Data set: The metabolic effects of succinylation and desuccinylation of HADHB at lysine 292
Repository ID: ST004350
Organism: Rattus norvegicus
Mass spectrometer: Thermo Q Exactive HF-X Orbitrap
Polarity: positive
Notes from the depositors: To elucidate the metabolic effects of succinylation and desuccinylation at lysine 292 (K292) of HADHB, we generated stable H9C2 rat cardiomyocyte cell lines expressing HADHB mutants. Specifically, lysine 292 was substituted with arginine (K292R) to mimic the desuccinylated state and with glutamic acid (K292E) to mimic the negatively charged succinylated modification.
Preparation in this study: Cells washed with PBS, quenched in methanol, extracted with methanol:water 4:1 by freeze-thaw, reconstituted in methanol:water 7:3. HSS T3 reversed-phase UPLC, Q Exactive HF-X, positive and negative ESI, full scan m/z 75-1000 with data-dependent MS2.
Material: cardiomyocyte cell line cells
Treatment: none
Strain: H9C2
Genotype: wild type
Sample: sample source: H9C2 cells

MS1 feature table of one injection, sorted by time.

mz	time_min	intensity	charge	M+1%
127.1118	6.20	1.3e6	-	-
223.0962	6.20	1.1e6	-	-
270.2068	6.22	1.1e7	-	-
275.1613	6.22	6.1e6	-	-
329.2315	6.22	4.1e6	-	-
275.1859	6.22	3.3e6	-	-
113.0602	6.22	3.2e6	-	-
307.2466	6.22	3.0e6	-	-
368.2998	6.22	3.0e6	-	-
351.2733	6.22	3.0e6	-	-
249.1125	6.22	2.9e6	-	-
432.2401	6.22	2.4e6	-	-
460.2703	6.22	1.6e6	-	-
370.2961	6.22	1.5e6	-	-
283.0726	6.22	1.2e6	-	-
338.3413	6.22	1.0e6	-	-
371.2190	6.23	4.1e6	-	-
412.3256	6.23	2.8e6	-	-
338.1764	6.23	2.1e6	-	-
274.0918	6.23	1.6e6	-	-
456.3522	6.23	1.3e6	-	-
335.2788	6.24	3.3e6	-	-
811.6775	6.24	2.5e6	1	35
137.0961	6.24	1.5e6	-	-
283.1894	6.24	1.4e6	-	-
199.1481	6.24	1.2e6	-	-
274.1840	6.25	6.7e6	-	-
346.3321	6.25	5.0e6	1	24
733.6207	6.25	2.5e6	-	-
115.0868	6.25	2.3e6	-	-
311.1863	6.25	1.6e6	-	-
343.2863	6.25	1.5e6	-	-
130.1592	6.25	1.4e6	-	-
751.5511	6.27	8.6e6	-	-
286.3107	6.27	4.0e6	-	-
322.2580	6.27	3.3e6	-	-
327.2139	6.27	3.0e6	-	-
731.5453	6.27	2.6e6	-	-
305.2323	6.27	2.6e6	-	-
372.2431	6.27	2.0e6	-	-
277.2164	6.27	1.3e6	-	-
787.6841	6.27	9.2e5	-	-
231.1377	6.28	7.6e6	-	-
251.0000	6.28	4.2e6	-	-
770.5726	6.28	2.2e6	-	-
490.2898	6.28	1.5e6	-	-
90.0918	6.28	1.4e6	-	-
487.2968	6.28	1.3e6	-	-
528.3740	6.28	1.3e6	-	-
440.3593	6.28	1.2e6	-	-
627.5375	6.28	1.2e6	-	-
331.0019	6.29	9.5e6	1	13
249.1490	6.29	4.3e6	-	-
235.1328	6.29	3.9e6	-	-
252.9969	6.29	3.3e6	-	-
341.3055	6.29	3.0e6	-	-
438.3470	6.29	2.7e6	-	-
295.2275	6.29	2.1e6	-	-
84.0580	6.29	1.9e6	-	-
362.3053	6.29	1.5e6	-	-
497.3431	6.29	1.1e6	-	-
385.2733	6.29	1.1e6	-	-
174.9921	6.29	1.0e6	-	-
292.2553	6.29	9.1e5	-	-
147.0805	6.30	5.8e6	-	-
258.2795	6.30	5.7e6	-	-
721.5494	6.30	3.8e6	-	-
410.3108	6.30	3.4e6	-	-
484.3501	6.30	2.6e6	-	-
255.1951	6.30	2.6e6	-	-
223.1694	6.30	2.0e6	-	-
742.5756	6.30	1.9e6	-	-
302.2154	6.30	1.7e6	-	-
707.5959	6.30	1.6e6	-	-
221.1897	6.30	1.4e6	-	-
136.9403	6.30	9.2e5	-	-
237.1851	6.32	3.9e6	-	-
212.2010	6.32	2.9e6	-	-
350.2896	6.32	2.0e6	-	-
146.0187	6.32	1.7e6	-	-
358.2539	6.32	1.6e6	-	-
299.2576	6.32	1.4e6	-	-
469.3477	6.32	1.0e6	-	-
786.5107	6.32	1.0e6	-	-
193.1227	6.32	9.8e5	-	-
229.0861	6.33	3.6e6	-	-
256.2995	6.33	2.1e6	-	-
371.3258	6.33	1.5e6	-	-
723.5089	6.33	1.4e6	-	-
80.9484	6.33	1.3e6	-	-
79.9903	6.33	1.2e6	-	-
524.2999	6.34	9.2e6	1	30
77.5396	6.34	4.6e6	-	-
219.1379	6.34	3.8e6	-	-
453.1871	6.34	3.2e6	-	-
770.5613	6.34	2.6e6	-	-
279.1234	6.34	2.6e6	-	-
482.3631	6.34	2.3e6	-	-
795.5985	6.34	1.7e6	-	-
146.0963	6.34	1.5e6	-	-
818.5979	6.34	9.4e5	-	-
448.2320	6.35	7.4e6	1	38
195.1379	6.35	5.0e6	-	-
352.1760	6.35	4.8e6	-	-
415.2434	6.35	4.0e6	-	-
426.2594	6.35	3.3e6	-	-
729.5911	6.35	3.3e6	-	-
77.5423	6.35	2.9e6	-	-
413.1950	6.35	2.0e6	-	-
167.1434	6.35	1.4e6	-	-
768.5556	6.37	8.5e6	-	-
338.1963	6.37	7.8e6	1	24
251.1467	6.37	4.7e6	-	-
722.5068	6.37	3.1e6	-	-
811.6654	6.37	2.8e6	-	-
420.3411	6.37	2.8e6	-	-
242.2841	6.37	2.3e6	-	-
720.5400	6.38	1.0e7	-	-
751.5409	6.38	9.6e6	-	-
117.0704	6.38	8.1e6	-	-
161.0595	6.38	5.4e6	-	-
274.1442	6.38	3.8e6	-	-
490.2898	6.38	3.1e6	-	-
832.5777	6.38	2.6e6	-	-
727.5473	6.38	2.5e6	-	-
120.0572	6.38	2.2e6	-	-
107.0494	6.38	2.2e6	-	-
117.0744	6.38	1.6e6	-	-
187.1117	6.38	1.4e6	-	-
81.5049	6.38	1.2e6	-	-
118.0652	6.39	1.1e7	-	-
115.0543	6.39	1.0e7	-	-
299.1489	6.39	9.4e6	1	15
714.4950	6.39	7.8e6	1	54
105.0703	6.39	7.7e6	-	-
492.3063	6.39	6.8e6	1	33
105.0425	6.39	6.2e6	-	-
132.0808	6.39	5.8e6	-	-
103.8003	6.39	5.2e6	-	-
313.3222	6.39	3.2e6	-	-
263.1277	6.39	3.0e6	-	-
359.2588	6.39	2.9e6	-	-
294.1009	6.39	2.9e6	-	-
103.0545	6.39	2.5e6	-	-
625.5173	6.39	2.2e6	-	-
270.2790	6.39	2.2e6	-	-
95.0608	6.39	1.9e6	-	-
239.1059	6.39	1.7e6	-	-
144.0806	6.39	1.7e6	-	-
256.2264	6.40	6.0e6	-	-
397.2008	6.40	5.6e6	-	-
272.2952	6.40	5.4e6	1	27
103.8048	6.40	3.6e6	-	-
794.5996	6.40	3.5e6	-	-
656.5360	6.40	2.8e6	-	-
106.0655	6.40	2.4e6	-	-
104.0624	6.40	2.4e6	-	-
111.0442	6.40	1.9e6	-	-
80.9483	6.40	1.5e6	-	-
108.0449	6.40	1.3e6	-	-
120.1021	6.42	2.1e6	-	-
786.5106	6.42	2.0e6	-	-
165.0755	6.42	1.9e6	-	-
129.0544	6.42	1.7e6	-	-
847.6468	6.42	1.7e6	-	-
176.1071	6.42	1.7e6	-	-
252.2685	6.42	1.6e6	-	-
296.1469	6.42	1.4e6	-	-
454.1705	6.43	3.6e6	-	-
96.9223	6.43	1.4e6	-	-
401.2881	6.43	1.3e6	-	-
186.1847	6.44	9.0e6	1	12
214.2531	6.44	8.8e6	-	-
317.3251	6.44	7.9e6	-	-
125.0961	6.44	6.1e6	-	-
151.0325	6.44	2.9e6	-	-
522.3565	6.44	2.8e6	-	-
183.0805	6.44	1.8e6	-	-
97.0653	6.44	1.6e6	-	-
707.5430	6.45	1.1e7	-	-
268.2274	6.45	6.4e6	-	-
149.1324	6.45	5.2e6	-	-
121.1014	6.45	4.7e6	-	-
291.2430	6.45	4.7e6	-	-
151.0969	6.45	4.5e6	-	-
208.2062	6.45	3.1e6	-	-
221.1539	6.45	3.1e6	-	-
738.5408	6.45	2.5e6	-	-
151.1482	6.45	2.3e6	-	-
288.2530	6.45	2.1e6	-	-
123.0681	6.45	1.7e6	-	-
89.0602	6.45	1.7e6	-	-
235.1064	6.45	1.6e6	-	-
778.5722	6.47	5.7e6	-	-
413.2685	6.47	3.9e6	-	-
279.2315	6.47	3.7e6	-	-
424.3277	6.47	3.3e6	-	-
76.0400	6.47	2.5e6	-	-
691.5574	6.47	2.5e6	-	-
538.4442	6.47	2.4e6	-	-
764.5460	6.47	2.0e6	-	-
239.1057	6.47	1.6e6	-	-
379.3059	6.47	1.6e6	-	-
130.1592	6.47	1.3e6	-	-
129.1025	6.47	1.0e6	-	-
297.2417	6.48	1.1e7	1	21
776.5512	6.48	6.4e6	-	-
803.6332	6.48	3.5e6	-	-
676.5398	6.48	3.3e6	-	-
239.1488	6.48	2.6e6	-	-
198.1851	6.48	2.3e6	-	-
311.2577	6.48	1.7e6	-	-
130.0864	6.48	1.6e6	-	-
86.0606	6.48	1.3e6	-	-
452.2774	6.49	9.3e6	-	-
705.5293	6.49	4.1e6	-	-
389.2287	6.49	4.0e6	-	-
733.6207	6.49	3.1e6	-	-
295.2273	6.49	2.2e6	-	-
774.5258	6.49	2.0e6	-	-
526.3783	6.49	1.6e6	-	-
150.0269	6.49	1.4e6	-	-
345.2039	6.50	6.2e6	-	-
195.1232	6.50	5.8e6	-	-
417.2819	6.50	5.8e6	-	-
518.3239	6.50	4.3e6	-	-
244.2146	6.50	4.0e6	-	-
284.2946	6.50	3.4e6	-	-
255.0989	6.50	2.2e6	-	-
257.0998	6.50	2.0e6	-	-
795.6105	6.50	1.9e6	-	-
410.2662	6.50	1.9e6	-	-
78.1760	6.50	1.9e6	-	-
176.0830	6.50	1.7e6	-	-
146.0188	6.50	1.7e6	-	-
110.0603	6.50	1.2e6	-	-
215.1064	6.52	1.1e7	1	19
304.2995	6.52	9.9e6	1	28
203.0702	6.52	8.2e6	-	-
219.1744	6.52	5.5e6	-	-
395.3001	6.52	3.5e6	-	-
226.2169	6.52	3.3e6	-	-
452.3127	6.52	3.1e6	-	-
774.5374	6.52	2.8e6	-	-
175.0754	6.52	2.6e6	-	-
203.1793	6.52	2.1e6	-	-
813.6049	6.52	2.1e6	-	-
679.5056	6.52	1.9e6	-	-
121.0649	6.52	1.4e6	-	-
748.5220	6.53	8.9e6	1	60
317.1890	6.53	8.1e6	-	-
456.3519	6.53	5.3e6	1	35
793.5927	6.53	3.8e6	-	-
374.2595	6.53	3.6e6	-	-
777.5657	6.53	3.4e6	-	-
728.5596	6.53	3.0e6	-	-
781.5499	6.53	2.8e6	-	-
500.3781	6.53	2.4e6	-	-
227.0636	6.53	2.0e6	-	-
129.1277	6.53	1.9e6	-	-
101.0601	6.53	1.6e6	-	-
289.2032	6.54	7.5e6	-	-
794.6040	6.54	5.0e6	-	-
813.6824	6.54	4.7e6	1	49
227.2011	6.54	4.2e6	-	-
516.3092	6.54	3.6e6	-	-
846.6542	6.54	2.9e6	-	-
358.3684	6.54	2.4e6	-	-
123.5782	6.54	1.9e6	-	-
542.3890	6.54	1.9e6	-	-
453.2805	6.54	1.8e6	-	-
786.5107	6.54	1.7e6	-	-
293.2110	6.54	1.6e6	-	-
221.1903	6.54	1.6e6	-	-
123.5826	6.54	1.6e6	-	-
87.4010	6.54	1.5e6	-	-
177.0912	6.54	1.4e6	-	-
802.6210	6.55	8.8e6	1	56
525.3748	6.55	8.6e6	-	-
370.2231	6.55	6.4e6	-	-
468.3464	6.55	5.2e6	-	-
318.1921	6.55	3.2e6	-	-
355.0704	6.55	2.3e6	-	-
78.2851	6.55	1.7e6	-	-
119.0902	6.55	1.7e6	-	-
109.0651	6.55	1.2e6	-	-
689.5619	6.57	9.6e6	-	-
256.2637	6.57	3.4e6	-	-
183.1745	6.57	2.2e6	-	-
332.3160	6.57	1.7e6	-	-
120.0811	6.57	1.7e6	-	-
790.5516	6.57	1.5e6	-	-
131.5338	6.57	1.2e6	-	-
385.2732	6.58	7.0e6	1	29
572.3358	6.58	4.8e6	-	-
745.5933	6.58	3.8e6	-	-
754.5686	6.58	3.5e6	-	-
354.2848	6.58	2.8e6	-	-
440.2787	6.58	2.1e6	-	-
337.2736	6.58	1.7e6	-	-
185.1534	6.58	1.7e6	-	-
786.6883	6.58	1.6e6	-	-
403.2659	6.58	1.6e6	-	-
313.2360	6.58	1.5e6	-	-
761.6720	6.58	1.5e6	-	-
379.3139	6.59	1.1e7	-	-
690.5553	6.59	6.3e6	1	46
380.3184	6.59	5.1e6	-	-
721.5595	6.59	4.9e6	-	-
442.3359	6.59	3.9e6	-	-
437.3214	6.59	3.7e6	-	-
359.2903	6.59	2.6e6	-	-
804.5506	6.59	2.4e6	-	-
195.1378	6.59	2.1e6	-	-
741.5665	6.59	1.8e6	-	-
781.5592	6.60	4.5e6	-	-
231.1378	6.60	1.9e6	-	-
221.1541	6.60	1.3e6	-	-
701.5640	6.62	1.1e7	-	-
389.3437	6.62	1.0e7	1	23
731.5349	6.62	7.2e6	-	-
386.3268	6.62	7.1e6	1	21
764.5578	6.62	4.3e6	1	50
339.3376	6.62	4.0e6	-	-
194.1541	6.62	3.8e6	-	-
81.3932	6.62	2.8e6	-	-
219.1013	6.62	2.7e6	-	-
209.1532	6.62	2.5e6	-	-
269.1755	6.62	2.3e6	-	-
161.1326	6.62	2.0e6	-	-
457.3125	6.62	1.9e6	-	-
84.3954	6.62	1.4e6	-	-
291.2537	6.62	1.3e6	-	-
106.0654	6.62	1.2e6	-	-
439.3243	6.62	1.1e6	-	-
774.6027	6.63	9.8e6	-	-
725.5267	6.63	8.8e6	-	-
716.5647	6.63	8.6e6	-	-
717.5920	6.63	8.5e6	-	-
147.0803	6.63	5.5e6	-	-
460.3609	6.63	3.9e6	-	-
84.6192	6.63	2.6e6	-	-
328.3019	6.63	2.6e6	-	-
700.5267	6.63	2.2e6	-	-
84.2839	6.63	2.2e6	-	-
455.3792	6.63	2.0e6	-	-
459.2709	6.63	1.9e6	-	-
125.5704	6.63	1.6e6	-	-
190.3922	6.63	1.1e6	-	-
478.2950	6.64	1.1e7	1	24
807.5721	6.64	6.9e6	-	-
238.0354	6.64	6.4e6	-	-
773.5871	6.64	5.5e6	-	-
327.2975	6.64	5.3e6	-	-
769.5861	6.64	5.1e6	-	-
326.2919	6.64	3.8e6	-	-
201.1643	6.64	3.4e6	-	-
692.5639	6.64	2.6e6	-	-
290.1956	6.64	2.3e6	-	-
480.3453	6.64	2.2e6	-	-
418.3274	6.64	2.1e6	-	-
84.2867	6.64	2.0e6	-	-
416.3175	6.64	1.8e6	-	-
125.5750	6.64	1.4e6	-	-
109.5857	6.64	1.3e6	-	-
223.0638	6.65	1.1e7	-	-
704.5245	6.65	9.1e6	-	-
252.1588	6.65	8.1e6	-	-
702.5531	6.65	6.9e6	-	-
748.5913	6.65	6.3e6	-	-
726.5388	6.65	5.8e6	-	-
461.3691	6.65	5.4e6	-	-
678.5080	6.65	5.0e6	1	41
729.5863	6.65	4.8e6	-	-
344.3016	6.65	4.4e6	-	-
566.3211	6.65	4.2e6	-	-
374.3636	6.65	4.1e6	1	32
745.5933	6.65	4.0e6	-	-
832.5777	6.65	3.3e6	-	-
508.3793	6.65	3.1e6	-	-
874.6904	6.65	3.0e6	-	-
436.2806	6.65	2.9e6	-	-
818.5979	6.65	2.7e6	-	-
136.0873	6.65	1.8e6	-	-
190.1416	6.65	1.8e6	-	-
97.2978	6.65	1.7e6	-	-
145.1014	6.65	1.6e6	-	-
253.1773	6.65	1.2e6	-	-
130.0820	6.65	1.2e6	-	-
792.5917	6.66	1.1e7	-	-
297.0821	6.66	7.8e6	1	23
763.6162	6.66	7.7e6	-	-
745.6048	6.66	5.1e6	-	-
78.1734	6.66	3.6e6	-	-
484.2835	6.66	3.3e6	-	-
181.1222	6.66	3.1e6	-	-
424.3429	6.66	2.4e6	-	-
84.5107	6.66	2.3e6	-	-
105.0869	6.66	1.8e6	-	-
84.6220	6.66	1.8e6	-	-
